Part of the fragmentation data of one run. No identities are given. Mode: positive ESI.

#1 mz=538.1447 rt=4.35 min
#m/z	abundance
538.1441	0.575
521.4346	0.025
521.3636	0.025
521.1238	0.710
520.4665	0.034
520.3835	0.028
520.3731	0.036
503.4121	0.025
503.1208	0.025
503.0971	0.036
503.0888	0.028
485.4461	0.033
480.2584	0.198
446.4159	0.031
437.2959	0.069
397.3683	0.328
299.0650	0.135
297.0990	0.032
297.0813	0.165
281.0500	0.806
248.9887	0.052
225.0467	0.037
225.0379	0.033
223.0633	1.000
209.0058	0.035
207.0327	0.440
190.9991	0.024
168.0048	0.024

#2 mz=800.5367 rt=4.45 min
#m/z	abundance
783.5121	0.084
783.4746	0.027
782.6334	0.135
782.5922	0.158
782.5656	1.000
744.4505	0.053
738.4473	0.026
738.4128	0.026
720.5435	0.123
720.4946	0.039
713.4350	0.039
697.3834	0.064
696.5274	0.038
695.5000	0.102
636.4107	0.049
475.2549	0.149
409.3123	0.029
408.3106	0.058
393.2876	0.652
392.3192	0.048
392.2877	0.953
391.2856	0.647
280.1561	0.085
279.1669	0.105
261.1507	0.054
219.1725	0.096
185.0746	0.039
184.0717	0.310
168.0325	0.070
167.0331	0.100
150.0215	0.102
149.0229	0.263
114.1313	0.027
113.1358	0.032
59.0616	0.055

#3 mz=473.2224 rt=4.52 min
#m/z	abundance
473.2228	0.494
417.1599	1.000
361.0982	0.114
305.0359	0.052
229.0030	0.052
210.9905	0.038
165.0306	0.044
147.1171	0.034
147.0205	0.113

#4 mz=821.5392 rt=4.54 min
#m/z	abundance
804.5477	0.049
804.5208	0.090
804.4792	0.022
786.5636	0.055
786.5046	1.000
760.6711	0.028
603.3333	0.055
568.3374	0.463
568.3110	0.032
512.2603	0.039
451.3797	0.022
431.2365	0.021
430.2473	0.048
393.3013	0.051
385.1499	0.068
384.1617	0.025
384.1488	0.067
350.1686	0.649
220.1817	0.038
219.1753	0.222
184.0722	0.023

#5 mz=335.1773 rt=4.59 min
#m/z	abundance
335.1764	1.000
317.2241	0.059
300.1840	0.100
283.1480	0.097
281.1310	0.069
279.1179	0.230
277.1411	0.027
271.2091	0.292
269.1831	0.014
256.9578	0.172
243.1775	0.051
225.0718	0.025
223.0642	0.025
223.0466	0.074
215.1402	0.139
213.1722	0.084
171.0363	0.011
149.0237	0.178
57.0805	0.019

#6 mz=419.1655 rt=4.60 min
#m/z	abundance
419.1653	1.000
363.1031	0.077
362.1046	0.035
337.1903	0.047
335.1811	0.038
293.1789	0.218
275.1631	0.264
230.0101	0.020
167.0350	0.072
149.0231	0.887
147.1219	0.019
127.1486	0.206
121.0278	0.033
85.1024	0.144
71.0867	0.241
57.0728	0.074

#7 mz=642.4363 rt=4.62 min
#m/z	abundance
642.4378	0.492
625.4113	0.573
625.3236	1.000
624.3208	0.084
623.3477	0.022
569.2615	0.121
568.2562	0.025
519.3395	0.022
513.1963	0.101
512.2090	0.061
512.1816	0.042
511.1995	0.038
505.3544	0.199
487.3416	0.086
457.1345	0.038
456.1311	0.028
385.2940	0.121
367.2841	0.029
339.1884	0.024
272.2084	0.023
239.2390	0.037
119.0853	0.098

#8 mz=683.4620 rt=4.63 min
#m/z	abundance
623.3193	1.000
622.3155	0.184
621.3160	0.039
567.2510	0.132
566.2496	0.049
511.1897	0.132
510.1909	0.100
509.1862	0.025
455.1317	0.027
454.1258	0.023

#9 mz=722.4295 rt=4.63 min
#m/z	abundance
722.4295	1.000
621.3129	0.477
565.2496	0.029
509.1864	0.028
102.1281	0.292
101.1072	0.021

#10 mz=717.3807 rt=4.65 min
#m/z	abundance
717.3762	1.000
659.2806	0.015
659.2625	0.020
621.3268	0.015
184.0730	0.518
97.0752	0.236

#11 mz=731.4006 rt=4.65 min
#m/z	abundance
731.3956	1.000
696.5684	0.018
645.3015	0.025
643.3031	0.008
643.2922	0.019
621.3250	0.008
621.3009	0.025
463.3613	0.014
463.3376	0.036
445.3298	0.014
414.2992	0.014
184.0716	0.134
111.0912	0.324
111.0625	0.008
111.0509	0.014

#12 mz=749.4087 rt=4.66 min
#m/z	abundance
749.4030	1.000
731.5416	0.013
719.3068	0.037
708.2078	0.063
696.2369	0.017
643.2858	0.215
622.3105	0.020
621.3049	0.065
184.0729	0.043
129.1399	0.029
129.1022	0.444
129.0675	0.009
129.0482	0.011
128.9513	0.018
128.1160	0.019
87.0567	0.066

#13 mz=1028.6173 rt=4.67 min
#m/z	abundance
1028.6047	0.207
638.3366	0.509
621.3090	1.000
565.2453	0.064
509.1843	0.035
391.2838	0.028

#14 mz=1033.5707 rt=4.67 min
#m/z	abundance
1033.5684	1.000
643.2905	0.640
413.2654	0.354

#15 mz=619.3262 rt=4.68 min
#m/z	abundance
602.3666	1.000
566.2538	0.485
565.2601	0.969
509.1970	0.460
271.2132	0.168

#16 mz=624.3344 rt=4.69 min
#m/z	abundance
568.2552	1.000
567.2562	0.299
512.1942	0.975
511.1880	0.744
510.1868	0.096
456.1320	0.204
455.1288	0.204
454.1218	0.059
436.1695	0.050
435.1615	0.066
399.0676	0.039
338.1879	0.061
337.1848	0.117
336.1812	0.096
335.1790	0.055
281.1197	0.112
280.1175	0.120
279.1125	0.050
273.2095	0.037
272.2120	0.070
271.2040	0.040
226.0577	0.035
225.0539	0.071
224.0547	0.118
223.0498	0.077
216.1476	0.043
215.1421	0.033

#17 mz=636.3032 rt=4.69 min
#m/z	abundance
621.3132	1.000
621.2778	0.085
619.3117	0.466
619.2936	0.212
565.2188	0.182
509.1922	0.038

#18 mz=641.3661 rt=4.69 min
#m/z	abundance
624.3208	1.000
623.3165	0.055
568.2594	0.157
567.2579	0.047
512.1957	0.154
511.1924	0.106
510.1888	0.025
456.1314	0.031
455.1287	0.034

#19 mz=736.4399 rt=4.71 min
#m/z	abundance
736.4471	1.000
734.0943	0.014
719.4830	0.014
676.4532	0.016
676.4311	0.029
623.3360	0.054
623.3088	0.049
622.3170	0.064
621.3516	0.013
621.3059	0.072
565.2618	0.009
565.2433	0.018
511.1800	0.011
279.1113	0.011
184.0755	0.017
116.1435	0.402
115.0901	0.011

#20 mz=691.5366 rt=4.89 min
#m/z	abundance
691.5406	0.313
413.2663	1.000
301.1412	0.297
184.0745	0.071

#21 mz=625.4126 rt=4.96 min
#m/z	abundance
625.4113	1.000
505.3617	0.097
105.0755	0.221
105.0685	0.530
59.0603	0.099

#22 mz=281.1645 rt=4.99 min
#m/z	abundance
281.1663	0.217
207.0900	0.178
206.0868	0.094
205.0835	0.037
151.0282	1.000
150.0259	0.839
149.0230	0.562
122.0310	0.045
121.0258	0.042

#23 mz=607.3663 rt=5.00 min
#m/z	abundance
607.3681	1.000
217.1042	0.059
59.0654	0.108

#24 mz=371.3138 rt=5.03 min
#m/z	abundance
354.3629	0.362
354.3430	0.272
330.3341	0.087
268.9743	0.237
268.2756	0.079
268.2606	0.158
166.9526	0.124
147.1192	0.233
147.0773	0.058
129.0557	0.812
111.0403	0.623
101.0611	0.097
83.0566	0.175
71.0865	0.182
59.0621	1.000

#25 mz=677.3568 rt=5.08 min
#m/z	abundance
659.5403	0.051
186.0771	0.168
185.0752	0.377
184.0727	1.000
124.9987	0.026

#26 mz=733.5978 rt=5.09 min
#m/z	abundance
733.5976	0.193
675.5447	1.000
184.0722	0.236

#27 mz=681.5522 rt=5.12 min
#m/z	abundance
681.5521	1.000
664.4506	0.014
622.4779	0.229
622.3087	0.009
621.3210	0.050
621.2970	0.029
565.2468	0.023
509.1895	0.026
498.4904	0.117
492.4720	0.008
474.4616	0.010
468.4750	0.027
453.1210	0.006
335.1671	0.007
59.0626	0.010

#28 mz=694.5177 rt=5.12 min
#m/z	abundance
694.5170	1.000
665.4752	0.021
664.9802	0.059
654.4434	0.012
654.4050	0.013
579.5331	0.579
492.4778	0.074
474.4813	0.021
474.4602	0.047
448.7776	0.017
346.0167	0.020
280.2641	0.013

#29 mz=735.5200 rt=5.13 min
#m/z	abundance
714.4639	0.030
706.0137	0.033
705.5135	0.073
697.5293	0.132
677.5520	1.000
676.5474	0.177
676.4744	0.087
675.9748	0.039
638.4603	0.027
638.4353	0.020
617.1953	0.029
617.1697	0.041
514.4670	0.041
185.0764	0.057
184.0714	0.208

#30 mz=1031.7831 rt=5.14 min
#m/z	abundance
1031.7821	1.000
1002.0298	0.045
1001.6345	0.011
698.5464	0.098
697.5334	0.177
695.0085	0.028
694.5156	0.113
610.3862	0.009
481.4030	0.031

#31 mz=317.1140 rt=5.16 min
#m/z	abundance
317.1158	1.000
300.3088	0.012
300.2714	0.012
300.2310	0.009
299.1635	0.032
275.1715	0.014
274.9760	0.006
261.1117	0.011
258.2641	0.011
258.2466	0.005
258.1433	0.014
257.1613	0.011
256.9645	0.142
213.0357	0.010
196.9183	0.007
174.0765	0.007
162.1412	0.006
128.9520	0.007
102.1266	0.007
98.9791	0.039
88.1105	0.011
59.0604	0.006

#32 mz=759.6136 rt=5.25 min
#m/z	abundance
759.6117	0.206
701.5604	1.000
184.0728	0.234

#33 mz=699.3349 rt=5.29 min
#m/z	abundance
699.3293	0.403
697.5352	0.201
697.5091	0.201
682.4005	0.448
640.4973	0.530
640.4697	0.991
640.4413	0.530
638.4266	0.096
601.5298	0.093
579.5365	0.458
516.4960	0.087
516.4776	0.432
514.4515	0.345
421.3503	0.078
421.3257	0.313
184.0732	1.000
59.0647	0.146

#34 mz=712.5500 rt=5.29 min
#m/z	abundance
710.2615	0.032
702.5686	0.044
702.5334	0.025
701.5582	1.000
695.4933	0.021
665.4829	0.028
664.4694	0.195
653.4750	0.026
540.4751	0.167
518.4883	0.026
500.4787	0.030
184.0734	0.253
59.0622	0.024

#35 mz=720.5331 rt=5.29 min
#m/z	abundance
720.5325	1.000
718.2223	0.008
691.4890	0.006
690.9937	0.051
680.4229	0.012
662.5096	0.008
654.4161	0.006
621.3496	0.039
616.1705	0.007
518.4933	0.061
500.4816	0.062
461.7931	0.013
370.2653	0.005
280.2632	0.007
184.0719	0.039

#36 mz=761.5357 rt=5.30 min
#m/z	abundance
744.4454	0.036
731.5142	0.063
723.5521	0.056
723.5220	0.030
703.5673	1.000
702.5614	0.127
664.4606	0.029
219.1763	0.044
185.0749	0.035
184.0729	0.181

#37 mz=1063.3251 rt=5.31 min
#m/z	abundance
1063.3270	1.000
1001.4618	0.080
900.3629	0.025
725.5737	0.050
725.5314	0.045
724.5786	0.075
724.5410	0.345
723.5414	0.539
702.5594	0.520
701.5646	0.607
673.3642	0.163
673.3378	0.109
665.5102	0.060
664.5002	0.036
664.4709	0.084
540.4822	0.020
540.4655	0.020
184.0735	0.107

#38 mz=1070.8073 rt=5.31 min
#m/z	abundance
1070.8091	1.000
1067.4774	0.007
1067.3950	0.030
863.4897	0.030
812.0459	0.014
725.5678	0.014
724.5447	0.033
723.5466	0.054
723.5162	0.009
721.0375	0.059
720.5591	0.038
720.5250	0.031
708.5565	0.005
680.4133	0.026
679.3969	0.035
679.3687	0.008
665.4756	0.008
664.4674	0.008
540.4812	0.009
500.4851	0.008

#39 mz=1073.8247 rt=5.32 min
#m/z	abundance
1073.8152	0.617
724.5432	0.091
724.5233	0.040
723.5447	1.000
665.4581	0.029
664.4699	0.150
540.4832	0.075

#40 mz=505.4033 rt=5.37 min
#m/z	abundance
505.3995	1.000
488.3529	0.052
392.2922	0.035
199.1193	0.008
74.0923	0.020
59.0634	0.218

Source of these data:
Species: Homo sapiens
Study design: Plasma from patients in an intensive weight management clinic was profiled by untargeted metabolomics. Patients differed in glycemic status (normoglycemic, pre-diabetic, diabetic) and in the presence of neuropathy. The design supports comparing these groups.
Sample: neuropathy: Neuropathy; method: reversed-phase LC-MS QTOF positive mode; clinical group: Pre-diabetic; material: plasma
Title: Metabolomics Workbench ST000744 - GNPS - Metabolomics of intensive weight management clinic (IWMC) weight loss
